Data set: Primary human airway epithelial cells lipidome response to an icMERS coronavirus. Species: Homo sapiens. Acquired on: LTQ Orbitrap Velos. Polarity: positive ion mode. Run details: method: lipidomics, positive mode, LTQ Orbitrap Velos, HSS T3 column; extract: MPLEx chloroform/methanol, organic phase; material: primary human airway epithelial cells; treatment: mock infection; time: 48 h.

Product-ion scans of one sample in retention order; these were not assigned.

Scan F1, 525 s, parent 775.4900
(398.2509, 54.83)|(399.2651, 100.00)|(400.2646, 61.87)

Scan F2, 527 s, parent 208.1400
(70.9151, 6.02)|(121.1346, 11.91)|(122.1189, 10.59)|(125.1023, 26.27)|(137.1463, 6.83)|(148.1913, 17.48)|(151.0902, 8.69)|(165.1577, 51.76)|(180.9279, 20.95)|(189.1734, 9.18)|(190.1977, 100.00)

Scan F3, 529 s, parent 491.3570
(116.0713, 22.90)|(376.3053, 100.00)|(377.1930, 3.81)|(433.3797, 11.07)

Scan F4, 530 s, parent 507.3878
(132.1221, 100.00)|(376.3041, 19.53)|(377.3800, 7.64)|(378.4496, 2.26)|(395.3463, 7.20)|(405.7642, 2.98)|(406.4040, 2.48)|(407.4177, 3.14)|(408.2606, 5.97)|(420.2339, 10.28)|(421.2312, 2.23)|(431.3148, 2.15)|(444.2986, 2.53)|(445.2245, 2.32)|(447.3196, 8.91)|(448.2330, 3.61)|(449.3465, 12.94)|(462.7318, 2.05)|(463.5262, 3.89)|(464.3044, 2.68)|(466.1724, 2.87)|(471.5204, 6.35)|(472.3500, 2.87)|(475.5132, 3.58)|(489.2961, 29.98)|(490.1429, 7.89)|(498.4515, 2.18)

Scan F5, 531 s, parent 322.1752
(124.0903, 3.18)|(137.1285, 4.36)|(140.0446, 3.06)|(149.1194, 6.98)|(150.1710, 4.79)|(201.9912, 5.34)|(210.0225, 3.98)|(219.1448, 5.45)|(220.2577, 6.08)|(225.1844, 4.19)|(237.1060, 9.43)|(238.1583, 29.65)|(248.1035, 29.78)|(251.2338, 5.12)|(259.2255, 3.35)|(261.1931, 3.11)|(262.1924, 15.35)|(263.1869, 8.17)|(264.1709, 6.65)|(265.1497, 4.35)|(266.2393, 42.99)|(275.2553, 9.15)|(276.2263, 5.30)|(277.2723, 5.02)|(279.1819, 3.55)|(280.0856, 3.37)|(285.2340, 8.42)|(286.2214, 6.22)|(287.2289, 8.38)|(291.3462, 5.43)|(292.1207, 6.80)|(293.2545, 7.81)|(294.3148, 6.73)|(303.3178, 51.95)|(304.2041, 100.00)|(305.1923, 17.70)

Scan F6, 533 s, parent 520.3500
(144.1882, 11.29)|(145.1089, 53.66)|(169.1519, 2.93)|(172.1135, 2.98)|(282.1688, 3.94)|(369.3822, 3.11)|(373.3210, 3.25)|(376.3477, 5.96)|(377.3376, 12.71)|(378.3387, 4.68)|(379.3702, 9.75)|(383.2384, 8.54)|(384.2836, 10.60)|(401.7580, 3.13)|(408.4252, 4.87)|(416.3660, 2.82)|(418.4615, 4.44)|(419.2474, 4.33)|(433.1802, 2.76)|(435.1115, 6.38)|(439.1810, 5.87)|(444.3926, 3.89)|(459.7141, 11.29)|(460.4150, 100.00)|(461.1873, 4.52)|(462.3393, 16.91)|(474.4442, 3.14)|(475.8674, 4.87)|(476.9214, 4.04)|(484.2325, 13.50)|(485.3504, 5.32)|(488.4709, 3.14)|(499.1649, 2.91)|(502.2883, 40.16)|(503.4565, 96.92)|(511.1926, 5.58)

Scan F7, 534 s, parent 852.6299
(293.2729, 10.62)|(311.2621, 20.12)|(337.2882, 16.38)|(436.5239, 10.12)|(515.3779, 9.63)|(537.9285, 22.86)|(566.6123, 36.18)|(568.4409, 19.08)|(604.4512, 21.83)|(611.7982, 25.68)|(613.5692, 8.66)|(625.5967, 20.53)|(646.7063, 21.35)|(650.5852, 18.38)|(668.5251, 17.46)|(674.4434, 19.49)|(685.7792, 11.28)|(717.4149, 11.05)|(721.1737, 11.52)|(732.2223, 12.72)|(733.3093, 15.58)|(738.4160, 14.92)|(740.6876, 10.17)|(747.7700, 8.92)|(751.1257, 12.57)|(752.8827, 13.23)|(764.9714, 11.12)|(765.6559, 37.57)|(767.4209, 22.36)|(777.8447, 17.76)|(793.4076, 37.70)|(804.9281, 17.53)|(808.3735, 33.64)|(834.0308, 32.57)|(834.6808, 100.00)|(835.6226, 32.30)

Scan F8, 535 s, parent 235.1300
(113.1029, 2.29)|(138.1694, 3.12)|(149.0168, 3.95)|(163.0370, 2.10)|(175.0971, 2.49)|(177.1951, 2.27)|(178.2097, 4.57)|(179.0718, 21.17)|(189.1419, 10.69)|(193.1477, 3.37)|(217.1336, 100.00)|(217.8489, 6.43)

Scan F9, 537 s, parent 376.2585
(209.2391, 10.32)|(293.2206, 100.00)|(302.2440, 50.28)|(358.3093, 85.36)

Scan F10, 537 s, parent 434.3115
(93.9437, 6.19)|(100.9830, 5.78)|(123.1156, 7.17)|(163.9114, 4.99)|(245.8788, 5.87)|(291.1841, 7.27)|(303.3343, 6.17)|(306.7988, 6.04)|(340.2254, 5.79)|(344.4123, 6.83)|(350.9429, 5.30)|(363.3009, 7.67)|(376.2592, 100.00)|(381.3155, 18.70)|(410.9991, 5.88)|(416.3527, 9.04)|(434.3163, 54.39)

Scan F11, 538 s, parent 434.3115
(99.0808, 2.36)|(118.9806, 2.73)|(183.2318, 4.43)|(209.1705, 2.42)|(234.1645, 2.65)|(269.2300, 2.97)|(271.1174, 4.29)|(302.1904, 2.42)|(307.3171, 2.64)|(314.8778, 4.28)|(325.3145, 2.30)|(332.1920, 6.54)|(334.7278, 30.49)|(336.3081, 2.65)|(337.1254, 2.78)|(343.2447, 4.11)|(349.0339, 2.62)|(359.1931, 2.72)|(360.1184, 3.57)|(363.4179, 16.36)|(371.3325, 2.44)|(374.1772, 9.28)|(375.2119, 7.68)|(376.2715, 100.00)|(377.2808, 9.23)|(380.4185, 2.67)|(381.4132, 69.09)|(382.7086, 3.45)|(389.1707, 5.94)|(392.1826, 2.86)|(398.4568, 7.12)|(399.3067, 16.54)|(406.2457, 13.98)|(415.6604, 8.21)|(416.4390, 51.81)|(417.3308, 24.33)

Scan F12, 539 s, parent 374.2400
(99.1313, 5.89)|(109.1150, 4.88)|(113.0628, 5.13)|(123.0958, 7.89)|(169.1461, 7.29)|(195.1935, 5.14)|(217.2354, 4.81)|(242.2249, 4.68)|(271.2733, 5.52)|(289.2600, 5.20)|(290.2901, 37.65)|(291.2857, 24.95)|(297.2664, 6.79)|(299.3653, 6.19)|(300.2810, 8.28)|(302.3055, 10.07)|(307.3419, 5.50)|(311.2236, 11.40)|(313.1920, 6.75)|(314.3449, 12.32)|(316.3286, 12.70)|(317.3568, 20.64)|(318.2670, 26.51)|(321.3917, 4.88)|(328.2045, 4.76)|(330.2634, 11.17)|(332.1457, 4.95)|(338.2842, 7.46)|(339.2747, 25.45)|(345.2970, 20.68)|(356.3347, 100.00)|(357.2293, 98.81)|(358.2730, 6.66)

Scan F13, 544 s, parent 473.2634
(102.1257, 6.99)|(103.1264, 10.01)|(175.1837, 6.34)|(184.2260, 8.07)|(198.1285, 5.65)|(239.1942, 5.99)|(268.1148, 7.07)|(283.1823, 11.08)|(295.2168, 5.59)|(299.2186, 7.07)|(309.3034, 5.55)|(313.3059, 10.82)|(318.2885, 5.80)|(325.3484, 5.64)|(341.2546, 6.37)|(353.3160, 6.26)|(357.3400, 5.40)|(370.2838, 14.39)|(374.2875, 96.88)|(375.1788, 9.05)|(396.1943, 6.07)|(397.2195, 6.02)|(411.3987, 17.09)|(413.2191, 29.20)|(414.4281, 13.90)|(415.3896, 27.59)|(426.3319, 15.27)|(428.4740, 9.03)|(429.4432, 8.02)|(431.2087, 10.07)|(437.3723, 12.40)|(438.2520, 8.70)|(439.3335, 7.26)|(443.5312, 5.51)|(455.3144, 100.00)|(456.3901, 52.05)

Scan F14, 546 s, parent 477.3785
(102.0990, 100.00)|(376.2768, 69.09)|(377.3267, 27.73)|(378.3796, 7.58)|(390.3564, 6.08)|(417.1643, 3.20)|(419.1704, 4.77)|(439.4402, 6.52)|(458.6720, 3.55)|(459.3778, 10.38)|(460.3836, 8.78)

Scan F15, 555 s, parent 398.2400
(169.1178, 3.72)|(213.0696, 3.86)|(224.1658, 4.83)|(230.0575, 4.07)|(248.0832, 4.38)|(249.0190, 3.93)|(266.2755, 6.63)|(269.2032, 3.74)|(284.2127, 4.52)|(293.0160, 5.48)|(295.3174, 9.09)|(296.2310, 9.66)|(304.1942, 4.83)|(310.1503, 5.96)|(313.0514, 13.67)|(314.0930, 5.90)|(323.2926, 4.09)|(324.2081, 10.56)|(335.2950, 5.54)|(338.0076, 8.77)|(338.9453, 14.28)|(340.1841, 13.85)|(341.2452, 4.77)|(342.1878, 4.01)|(346.2774, 5.92)|(352.3669, 8.04)|(353.2782, 8.39)|(354.1025, 14.47)|(354.9274, 4.53)|(356.2809, 11.96)|(357.1277, 4.40)|(362.1874, 11.95)|(363.3017, 20.38)|(380.2468, 88.30)|(381.2323, 100.00)|(382.1509, 4.63)

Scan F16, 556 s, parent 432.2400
(99.0813, 3.59)|(105.1409, 2.61)|(113.1008, 2.57)|(121.1517, 2.13)|(140.9708, 3.78)|(197.1501, 2.92)|(239.1322, 3.12)|(267.1279, 8.54)|(281.1958, 3.93)|(302.2816, 3.76)|(311.2794, 2.77)|(320.8378, 13.13)|(322.9553, 6.99)|(329.2956, 2.41)|(344.1288, 5.68)|(356.2572, 2.28)|(358.3215, 3.68)|(369.2622, 10.55)|(373.1612, 4.58)|(374.2810, 23.29)|(381.2036, 2.83)|(387.1840, 99.22)|(389.1698, 2.08)|(396.2232, 2.98)|(397.3313, 7.59)|(414.3126, 53.27)|(415.2507, 100.00)|(423.0312, 4.22)

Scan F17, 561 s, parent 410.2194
(123.1666, 7.19)|(156.1977, 23.85)|(157.1200, 6.28)|(254.1984, 26.81)|(255.2389, 6.52)|(280.2670, 16.26)|(291.2441, 4.04)|(308.2794, 6.63)|(309.2655, 18.18)|(310.3047, 5.33)|(311.2899, 10.02)|(320.3200, 7.42)|(321.4001, 4.69)|(326.2514, 12.90)|(327.2395, 34.23)|(336.2959, 28.49)|(347.2363, 5.23)|(349.3354, 7.47)|(350.2467, 10.61)|(351.2625, 9.90)|(352.2836, 4.73)|(363.3679, 7.27)|(364.4209, 4.58)|(366.3008, 4.20)|(374.4168, 8.15)|(375.3416, 5.37)|(376.3843, 12.96)|(391.3454, 30.19)|(392.3676, 100.00)|(393.4468, 24.63)|(404.4852, 4.10)

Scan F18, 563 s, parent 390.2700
(196.1902, 2.94)|(209.1499, 6.44)|(216.2244, 3.19)|(223.1322, 4.87)|(259.2943, 3.51)|(276.1536, 2.79)|(287.2592, 3.21)|(288.1799, 6.33)|(292.2355, 2.91)|(293.2300, 16.64)|(305.3093, 6.23)|(306.2264, 55.86)|(307.2359, 46.24)|(308.2417, 28.79)|(313.2987, 11.75)|(316.2686, 20.48)|(318.2907, 3.31)|(327.2959, 5.77)|(330.2568, 6.84)|(331.3316, 3.18)|(332.2637, 4.64)|(334.3931, 3.01)|(339.3575, 2.71)|(345.2671, 3.36)|(346.2915, 4.76)|(348.2413, 6.82)|(353.9054, 5.65)|(355.4310, 7.08)|(360.3468, 6.54)|(362.2189, 5.86)|(372.3185, 100.00)|(373.3008, 29.25)

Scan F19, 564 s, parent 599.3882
(159.1122, 3.57)|(202.1392, 5.65)|(216.1121, 61.08)|(224.2004, 12.83)|(242.2165, 2.27)|(284.2751, 2.66)|(298.2480, 100.00)|(302.2285, 29.00)|(385.3225, 93.12)|(386.3094, 2.64)|(416.2734, 53.86)|(467.4470, 87.16)|(468.5024, 2.49)|(523.5171, 2.16)|(538.4774, 6.50)|(539.3516, 3.76)|(541.2969, 2.77)|(581.5023, 12.01)|(582.4088, 4.11)

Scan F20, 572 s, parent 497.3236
(253.1395, 4.96)|(267.1600, 4.32)|(285.0324, 6.26)|(297.0467, 3.92)|(351.3205, 4.53)|(365.2134, 4.72)|(367.3392, 5.32)|(376.2902, 5.35)|(377.3582, 5.36)|(379.1361, 3.96)|(381.2424, 4.78)|(395.1798, 5.73)|(396.4444, 4.69)|(407.2212, 4.57)|(408.3764, 6.19)|(409.2683, 3.68)|(410.2498, 100.00)|(411.2953, 7.22)|(421.1599, 4.06)|(422.4293, 5.20)|(423.3020, 6.91)|(433.0588, 4.94)|(434.1698, 5.17)|(435.2928, 6.11)|(437.1931, 15.10)|(439.2340, 21.44)|(440.2214, 3.95)|(451.2998, 5.25)|(453.3729, 3.60)|(455.2347, 4.01)|(461.4662, 5.09)|(462.1772, 4.87)|(478.7596, 5.48)|(479.3905, 32.91)|(480.3170, 11.04)|(488.9000, 3.51)

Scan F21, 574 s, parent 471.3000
(184.2123, 4.96)|(302.2659, 7.76)|(331.2343, 16.87)|(371.2802, 100.00)|(372.3725, 3.01)|(385.1656, 7.48)|(411.2827, 2.86)|(412.2877, 4.82)|(415.3864, 4.90)|(424.4026, 16.99)|(453.2470, 7.58)|(454.3215, 4.15)

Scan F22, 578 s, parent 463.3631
(376.2724, 100.00)|(377.0806, 2.80)|(390.3698, 3.29)|(403.2034, 4.99)|(407.1519, 14.99)|(445.3683, 13.10)|(446.2063, 19.89)|(463.3628, 2.02)

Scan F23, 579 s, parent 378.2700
(292.2311, 7.08)|(293.2332, 12.24)|(294.1830, 28.60)|(295.2819, 12.82)|(303.3503, 5.28)|(308.2140, 60.63)|(308.8269, 3.51)|(318.1878, 5.42)|(320.2694, 3.71)|(334.0849, 5.33)|(337.1663, 6.60)|(342.3030, 3.99)|(360.2748, 100.00)|(361.1965, 8.35)

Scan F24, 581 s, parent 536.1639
(102.1274, 2.17)|(142.1221, 6.20)|(149.0445, 50.34)|(160.1326, 3.87)|(167.0550, 17.83)|(221.0838, 10.45)|(223.0627, 9.29)|(225.0419, 3.07)|(239.0944, 7.31)|(281.0504, 55.37)|(299.0609, 100.00)|(326.9644, 2.35)|(341.0170, 8.31)|(344.9753, 22.13)|(355.0681, 2.64)|(359.0275, 17.70)|(415.0352, 43.02)|(503.1066, 3.28)

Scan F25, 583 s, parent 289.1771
(135.0594, 3.49)|(151.1528, 6.62)|(165.1082, 2.57)|(167.1544, 9.65)|(171.1223, 2.09)|(177.1790, 2.46)|(189.1949, 2.33)|(191.0697, 3.36)|(201.1719, 3.17)|(205.0627, 4.90)|(209.2354, 2.24)|(215.2207, 3.78)|(217.1289, 2.94)|(227.0253, 2.22)|(229.2049, 18.73)|(231.1459, 10.25)|(232.2328, 3.49)|(233.1778, 12.07)|(243.2780, 12.71)|(245.1944, 7.77)|(247.2142, 8.69)|(253.2252, 4.90)|(271.1702, 100.00)|(272.2468, 13.10)

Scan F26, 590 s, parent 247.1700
(71.0946, 2.34)|(97.1319, 2.00)|(135.1057, 22.19)|(137.1263, 3.53)|(138.1194, 2.11)|(149.1264, 29.32)|(161.1716, 6.63)|(173.1786, 10.99)|(177.1746, 17.60)|(178.0675, 2.33)|(187.1649, 4.44)|(187.8801, 2.92)|(189.2362, 7.31)|(191.1131, 100.00)|(191.8455, 3.78)|(201.2285, 16.69)|(203.1986, 10.45)|(219.1743, 18.76)|(229.2030, 77.59)|(230.2659, 10.86)

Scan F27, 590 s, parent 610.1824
(149.0445, 15.30)|(167.0550, 5.48)|(221.0839, 26.03)|(225.0425, 2.79)|(239.0944, 16.59)|(281.0503, 10.84)|(285.0088, 26.56)|(299.0610, 20.70)|(344.9760, 5.40)|(355.0691, 100.00)|(373.0799, 2.03)|(400.9835, 8.43)|(415.0355, 9.20)|(418.9942, 8.34)

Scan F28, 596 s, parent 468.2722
(169.1120, 8.62)|(222.1644, 7.15)|(234.9958, 6.51)|(236.9933, 11.38)|(240.1084, 6.83)|(251.0833, 7.66)|(270.0426, 7.53)|(296.9298, 7.46)|(308.0442, 7.17)|(328.2476, 6.21)|(348.2523, 12.43)|(355.2576, 8.15)|(356.2768, 6.39)|(368.0158, 6.41)|(370.3884, 10.47)|(378.2661, 6.48)|(380.2156, 7.28)|(383.1489, 21.79)|(384.2466, 18.99)|(393.3176, 6.82)|(394.2798, 12.55)|(407.2527, 9.74)|(408.1598, 17.50)|(409.2461, 21.41)|(410.2218, 57.18)|(411.2760, 29.17)|(413.2499, 8.95)|(415.3022, 6.79)|(421.1338, 6.87)|(422.3221, 12.06)|(423.3874, 7.34)|(433.1344, 46.92)|(438.3535, 7.00)|(449.4821, 28.83)|(450.3524, 100.00)|(451.3007, 70.61)

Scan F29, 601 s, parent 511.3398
(255.1772, 6.89)|(265.1650, 10.05)|(311.1046, 6.70)|(337.3781, 8.37)|(353.3615, 7.64)|(363.3710, 6.94)|(364.2548, 8.31)|(381.3363, 8.48)|(391.2583, 19.17)|(409.3215, 11.32)|(410.3178, 73.83)|(411.2763, 13.75)|(412.2629, 63.82)|(413.0305, 8.04)|(415.4604, 6.48)|(421.4210, 6.99)|(426.9840, 6.23)|(433.3470, 7.48)|(435.4400, 14.81)|(437.3485, 17.29)|(439.2058, 5.99)|(450.7916, 5.90)|(451.3991, 31.81)|(452.6556, 11.07)|(453.4235, 44.87)|(465.3882, 7.98)|(467.2733, 6.67)|(468.1686, 7.40)|(469.9698, 5.78)|(475.4013, 13.21)|(479.3760, 7.70)|(481.3951, 6.67)|(483.2633, 9.00)|(493.2339, 100.00)|(494.2564, 22.19)|(503.0310, 22.80)

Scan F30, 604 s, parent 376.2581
(209.1713, 8.62)|(275.1864, 4.32)|(292.1974, 5.99)|(293.2154, 100.00)|(294.2062, 3.55)|(302.2239, 55.21)|(358.2712, 75.87)|(359.2916, 7.40)
